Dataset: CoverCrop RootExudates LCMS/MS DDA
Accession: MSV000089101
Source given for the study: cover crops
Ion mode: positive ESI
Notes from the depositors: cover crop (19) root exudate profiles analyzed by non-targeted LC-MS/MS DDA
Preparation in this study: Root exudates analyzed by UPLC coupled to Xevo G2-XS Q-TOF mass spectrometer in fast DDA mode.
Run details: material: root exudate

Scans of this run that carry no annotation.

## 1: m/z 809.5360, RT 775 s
809.5444 / 100, 576.8761 / 6, 709.3896 / 5, 697.3557 / 4, 764.4688 / 4, 398.2701 / 4, 504.4583 / 3, 570.8527 / 3, 635.4593 / 3, 393.3207 / 3

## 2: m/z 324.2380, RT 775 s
283.2653 / 100, 284.2986 / 59, 67.0566 / 25, 293.1388 / 22, 125.0207 / 21, 199.1536 / 21, 212.2661 / 19, 222.1156 / 19, 129.0898 / 17, 283.2114 / 16

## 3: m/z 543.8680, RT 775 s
244.1739 / 100, 378.2191 / 100, 462.9665 / 76, 485.2956 / 76, 463.1957 / 73, 177.1105 / 56, 231.1031 / 46, 534.1200 / 46, 473.4484 / 42, 266.1551 / 41

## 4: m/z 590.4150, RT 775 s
391.2727 / 100, 472.2542 / 92, 444.9947 / 80, 284.2773 / 69, 467.3531 / 63, 518.3920 / 63, 195.0679 / 53, 232.1573 / 49, 337.1417 / 47, 547.4417 / 45

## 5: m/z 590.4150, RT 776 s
532.3627 / 100, 533.0992 / 60, 423.2103 / 48, 508.2906 / 40, 374.2510 / 35, 545.3491 / 34, 250.1418 / 33, 490.2971 / 33, 488.4859 / 32, 307.1897 / 29

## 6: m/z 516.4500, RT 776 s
262.2539 / 100, 263.2562 / 13, 345.8677 / 3, 434.1985 / 2, 119.0842 / 2, 119.0891 / 2, 246.2289 / 2

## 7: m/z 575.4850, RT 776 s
575.4802 / 100, 97.0704 / 96, 382.3019 / 91, 377.2146 / 77, 264.2410 / 71, 335.0285 / 57, 95.0924 / 53, 450.2863 / 52, 99.0872 / 46, 242.1916 / 45

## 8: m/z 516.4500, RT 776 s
262.2542 / 100, 263.2574 / 15, 263.2734 / 7, 245.2276 / 5, 117.0976 / 3, 417.2505 / 2, 435.1745 / 2, 133.1081 / 2, 488.3207 / 2, 264.9711 / 2

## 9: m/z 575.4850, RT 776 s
109.1005 / 100, 405.3738 / 85, 375.2573 / 71, 255.2126 / 68, 284.2860 / 68, 132.0898 / 63, 219.2067 / 61, 133.1054 / 59, 93.0850 / 54, 107.0840 / 54

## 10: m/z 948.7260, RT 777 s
948.7216 / 100, 931.6879 / 10, 931.7202 / 7, 932.6879 / 6, 932.7194 / 5, 133.0827 / 4, 736.5307 / 4, 177.1155 / 3, 133.0913 / 2, 441.2775 / 2

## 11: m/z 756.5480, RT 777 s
581.0972 / 100, 184.0803 / 91, 561.2538 / 72, 659.4248 / 70, 281.1592 / 67, 548.3981 / 67, 451.2499 / 60, 428.2640 / 56, 524.3661 / 53, 594.5689 / 53

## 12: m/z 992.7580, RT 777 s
992.7487 / 100, 133.0815 / 10, 842.2866 / 9, 976.7141 / 8, 89.0624 / 7, 177.1125 / 7, 623.9403 / 5, 630.0551 / 5, 890.6547 / 5, 175.1290 / 4

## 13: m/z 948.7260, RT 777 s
948.7205 / 100, 931.6924 / 15, 932.7018 / 9, 888.6675 / 6, 177.1087 / 5, 89.0618 / 4, 133.0850 / 3, 486.3055 / 2, 117.0901 / 2, 902.6416 / 2

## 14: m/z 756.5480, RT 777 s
184.0708 / 100, 461.8406 / 75, 728.5062 / 75, 597.6422 / 65, 91.0599 / 51, 185.0725 / 51, 166.0904 / 49, 426.3120 / 48, 243.1320 / 45, 588.3016 / 43

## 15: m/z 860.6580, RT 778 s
860.6683 / 100, 843.6470 / 32, 787.5624 / 23, 133.0880 / 20, 341.3466 / 11, 177.1149 / 9, 632.3891 / 9, 221.1386 / 8, 845.6436 / 7, 785.5541 / 6

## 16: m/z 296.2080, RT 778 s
209.1292 / 100, 109.0992 / 81, 179.1500 / 65, 253.0960 / 61, 184.1111 / 56, 144.0786 / 50, 211.1374 / 46, 134.0679 / 43, 145.0741 / 43, 174.0660 / 41

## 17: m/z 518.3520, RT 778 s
417.2549 / 100, 361.1923 / 76, 473.3217 / 59, 418.2609 / 31, 362.2103 / 19, 518.3520 / 16, 305.1442 / 9, 305.1220 / 8, 362.1915 / 8, 477.3366 / 7

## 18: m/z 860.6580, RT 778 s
860.6694 / 100, 843.6458 / 30, 89.0651 / 14, 73.0707 / 12, 591.3689 / 11, 177.1096 / 10, 385.3731 / 10, 133.0867 / 7, 806.9244 / 5, 844.6343 / 5

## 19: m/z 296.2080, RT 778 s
210.1347 / 100, 254.1087 / 95, 167.0331 / 64, 256.2608 / 61, 280.1263 / 59, 197.0932 / 51, 281.2144 / 51, 81.0769 / 49, 169.0237 / 46, 109.1026 / 42

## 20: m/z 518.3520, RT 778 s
361.1956 / 100, 417.2574 / 83, 473.3128 / 32, 473.3339 / 23, 418.2673 / 22, 474.3225 / 8, 362.1916 / 6, 418.2451 / 6, 389.3989 / 3, 303.0536 / 3

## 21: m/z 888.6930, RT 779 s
888.6959 / 100, 713.5233 / 6, 821.6009 / 5, 340.1199 / 4, 669.4727 / 4, 341.7867 / 4, 179.0688 / 4, 74.0960 / 4, 756.0608 / 3, 352.0320 / 3

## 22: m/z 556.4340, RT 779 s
154.0882 / 100, 142.0924 / 56, 556.4358 / 43, 516.8169 / 41, 321.2191 / 28, 435.1718 / 28, 539.4421 / 28, 245.1086 / 27, 124.0779 / 25, 172.0930 / 25

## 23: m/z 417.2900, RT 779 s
305.1329 / 100, 161.0496 / 39, 217.0956 / 39, 249.1124 / 36, 174.0940 / 34, 358.3286 / 34, 140.0646 / 31, 377.2838 / 28, 291.8480 / 27, 300.2026 / 26

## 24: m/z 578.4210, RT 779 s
301.0781 / 100, 465.3436 / 59, 391.3104 / 42, 433.0171 / 42, 223.0974 / 35, 240.0811 / 35, 275.2039 / 35, 433.1542 / 35, 327.2277 / 33, 535.1830 / 33

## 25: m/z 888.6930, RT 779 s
888.7026 / 100, 679.4763 / 7, 341.3429 / 6, 843.6338 / 6, 821.6175 / 5, 844.6319 / 5, 844.6710 / 4, 623.4954 / 3, 736.5291 / 3, 133.0892 / 3

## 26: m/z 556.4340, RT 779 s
155.0762 / 100, 172.1037 / 98, 339.2005 / 61, 538.4445 / 60, 133.0957 / 56, 154.0831 / 56, 198.1522 / 55, 312.2883 / 43, 179.1472 / 41, 264.2689 / 40

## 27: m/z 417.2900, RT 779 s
377.2917 / 100, 149.1420 / 81, 142.0809 / 67, 397.1400 / 59, 119.0827 / 51, 93.0003 / 46, 121.1068 / 45, 362.2054 / 42, 373.2549 / 41, 368.3448 / 38

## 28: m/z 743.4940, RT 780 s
743.5014 / 100, 568.5310 / 14, 550.5135 / 8, 550.5388 / 5, 603.5333 / 2, 199.1003 / 2, 692.9512 / 2, 576.5290 / 2, 328.0030 / 1, 291.2168 / 1

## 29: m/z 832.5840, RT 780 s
832.5940 / 100, 355.0691 / 12, 221.0844 / 5, 356.0729 / 4, 282.0470 / 2, 577.1353 / 2, 733.5263 / 2, 221.0936 / 2, 282.0612 / 2, 357.0646 / 2

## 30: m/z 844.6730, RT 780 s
844.6760 / 100, 133.0876 / 9, 801.6205 / 8, 490.3280 / 6, 786.2398 / 5, 342.3455 / 4, 89.0605 / 4, 632.4411 / 4, 221.1355 / 4, 591.2938 / 3

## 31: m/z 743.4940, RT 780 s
743.5035 / 100, 568.5315 / 29, 550.5199 / 19, 550.4949 / 4, 324.3351 / 3, 601.5414 / 2, 550.5421 / 2, 487.2206 / 2, 551.5271 / 2, 286.2371 / 2

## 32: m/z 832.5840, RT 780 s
832.5934 / 100, 355.0720 / 11, 281.0520 / 7, 357.0609 / 2, 405.3257 / 1, 429.0857 / 1, 708.4557 / 1, 221.0765 / 1, 676.8101 / 1, 343.0162 / 1

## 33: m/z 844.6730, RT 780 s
844.6787 / 100, 777.5804 / 10, 474.4395 / 7, 791.7516 / 7, 521.4703 / 6, 818.5433 / 6, 177.1105 / 5, 760.4982 / 5, 547.3727 / 5, 827.5870 / 5

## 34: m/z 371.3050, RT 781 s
298.2511 / 100, 330.1751 / 68, 131.0950 / 67, 69.0687 / 53, 83.0843 / 51, 161.1014 / 46, 189.1335 / 44, 111.1134 / 43, 157.1113 / 40, 273.2191 / 28

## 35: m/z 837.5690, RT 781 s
223.1525 / 100, 795.5282 / 100, 792.4388 / 90, 507.7642 / 83, 765.0856 / 73, 637.5121 / 71, 708.9891 / 68, 544.5060 / 61, 548.2477 / 61, 627.1032 / 61

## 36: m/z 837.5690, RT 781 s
837.5675 / 100, 646.6348 / 41, 820.2449 / 19, 425.2388 / 11, 462.1479 / 10, 816.1548 / 10, 662.4882 / 9, 213.2290 / 9, 820.5032 / 9, 669.4575 / 9

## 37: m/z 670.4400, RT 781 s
284.2633 / 100, 572.4609 / 100, 571.8141 / 67, 405.3241 / 62, 187.1147 / 60, 170.2043 / 57, 661.1396 / 57, 399.2168 / 55, 586.4647 / 55, 233.0689 / 50

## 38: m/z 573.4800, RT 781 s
556.4231 / 100, 54.0413 / 78, 116.0540 / 72, 270.1790 / 60, 355.1794 / 58, 149.1341 / 56, 546.2419 / 56, 250.1160 / 52, 342.3168 / 52, 552.6923 / 48

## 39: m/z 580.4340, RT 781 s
445.4907 / 100, 535.3254 / 49, 553.3153 / 49, 480.2800 / 46, 271.1736 / 44, 423.2318 / 39, 215.1734 / 33, 347.2912 / 33, 285.1030 / 32, 306.1652 / 30

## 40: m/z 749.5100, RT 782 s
749.5066 / 100, 707.4673 / 16, 385.1488 / 7, 606.2914 / 7, 491.2016 / 6, 706.5381 / 5, 383.7955 / 5, 365.1647 / 5, 709.3527 / 5, 193.0800 / 4

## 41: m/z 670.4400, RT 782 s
103.0406 / 100, 460.3326 / 74, 300.1648 / 71, 273.0803 / 51, 226.1313 / 46, 312.1617 / 42, 572.3613 / 38, 607.0896 / 38, 325.1977 / 36, 451.9392 / 36

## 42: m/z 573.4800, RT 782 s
161.1467 / 100, 413.3898 / 90, 370.2322 / 80, 495.3176 / 70, 135.1180 / 66, 369.3370 / 65, 491.2002 / 63, 526.3365 / 63, 308.9578 / 57, 388.4744 / 55

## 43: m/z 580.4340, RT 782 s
549.4427 / 100, 320.1674 / 86, 562.4523 / 84, 157.1201 / 49, 211.2483 / 49, 380.3262 / 49, 498.9669 / 49, 571.4037 / 49, 278.1182 / 45, 490.1099 / 45

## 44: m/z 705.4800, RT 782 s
564.5110 / 100, 687.1723 / 81, 470.4004 / 70, 381.2150 / 54, 147.1114 / 46, 564.4958 / 45, 638.2437 / 44, 669.4340 / 44, 458.3610 / 41, 595.3655 / 41

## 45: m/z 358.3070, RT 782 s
242.1034 / 100, 181.1411 / 96, 272.1610 / 57, 127.0727 / 49, 151.1113 / 45, 179.0737 / 45, 215.1068 / 45, 279.0138 / 45, 109.0236 / 43, 121.0646 / 41

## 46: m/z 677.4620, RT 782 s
677.4657 / 100, 537.4810 / 42, 639.4821 / 32, 538.5102 / 26, 641.4755 / 23, 637.3456 / 21, 584.4587 / 19, 392.0207 / 18, 95.0913 / 18, 249.1362 / 17

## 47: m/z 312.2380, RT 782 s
91.0555 / 100, 240.1777 / 91, 255.1116 / 74, 199.1319 / 67, 199.1390 / 60, 298.2509 / 59, 185.0618 / 57, 269.1092 / 52, 150.0634 / 41, 172.1195 / 41

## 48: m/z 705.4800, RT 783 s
564.5016 / 100, 565.5082 / 39, 564.5232 / 33, 133.0906 / 31, 664.9786 / 26, 579.2632 / 26, 219.0285 / 23, 485.8742 / 22, 632.5226 / 21, 430.9573 / 20

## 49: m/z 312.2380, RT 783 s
98.9853 / 100, 203.1590 / 100, 227.2082 / 82, 269.1331 / 65, 140.9649 / 55, 212.1405 / 50, 260.7225 / 48, 230.1460 / 47, 119.0862 / 43, 242.1181 / 43

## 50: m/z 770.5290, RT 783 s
311.2966 / 100, 628.3969 / 89, 535.4500 / 86, 594.9788 / 76, 375.1131 / 73, 117.0889 / 62, 287.7477 / 62, 295.0986 / 62, 678.9030 / 62, 221.0828 / 57

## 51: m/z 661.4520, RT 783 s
358.9914 / 100, 123.9464 / 58, 650.8146 / 44, 631.7014 / 39, 615.4985 / 33, 115.0802 / 32, 649.8042 / 32, 447.5143 / 28, 342.1906 / 27, 522.1686 / 27

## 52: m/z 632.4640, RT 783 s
306.2040 / 100, 502.7308 / 92, 117.0974 / 77, 317.1697 / 69, 525.4176 / 69, 611.0735 / 69, 110.1037 / 67, 561.1437 / 62, 561.4799 / 62, 562.3582 / 62

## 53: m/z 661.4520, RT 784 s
279.0944 / 100, 587.4731 / 91, 620.4974 / 76, 323.1505 / 74, 348.9342 / 71, 123.1216 / 64, 247.1409 / 64, 640.4094 / 62, 588.8837 / 60, 347.1622 / 57

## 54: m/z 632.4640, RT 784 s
515.3159 / 100, 569.3186 / 74, 615.4962 / 67, 543.5441 / 65, 135.1164 / 50, 484.3905 / 50, 559.3357 / 50, 576.3928 / 50, 377.6902 / 47, 178.0968 / 42

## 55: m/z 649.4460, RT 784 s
649.4432 / 100, 407.2872 / 16, 340.9894 / 7, 642.3968 / 5, 488.4185 / 5, 462.3406 / 4, 590.3876 / 4, 606.4663 / 4, 567.8670 / 4, 521.3076 / 4

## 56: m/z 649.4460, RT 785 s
649.4403 / 100, 436.2484 / 12, 313.2763 / 11, 602.4752 / 10, 133.0867 / 6, 285.2230 / 6, 567.9140 / 6, 608.9966 / 6, 235.1211 / 6, 301.2629 / 6

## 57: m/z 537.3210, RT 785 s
281.0509 / 100, 223.0616 / 77, 223.0704 / 53, 224.0690 / 34, 449.2900 / 25, 264.1061 / 19, 337.2148 / 19, 457.3538 / 17, 147.0649 / 16, 241.0928 / 16

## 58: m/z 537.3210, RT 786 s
281.0500 / 100, 223.0629 / 78, 223.0779 / 48, 221.0895 / 23, 450.3051 / 21, 449.2861 / 21, 281.0681 / 18, 449.3001 / 17, 398.1394 / 17, 367.1873 / 16

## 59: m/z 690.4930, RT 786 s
549.4904 / 100, 550.4946 / 44, 237.2231 / 5, 642.4398 / 4, 690.4895 / 3, 225.0668 / 3, 650.9777 / 3, 297.0989 / 2

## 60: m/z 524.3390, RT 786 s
178.1208 / 100, 191.1739 / 57, 329.2441 / 43, 391.0424 / 43, 418.2859 / 43, 506.3089 / 43, 278.2302 / 41, 203.0244 / 34, 402.9324 / 34, 223.1593 / 33
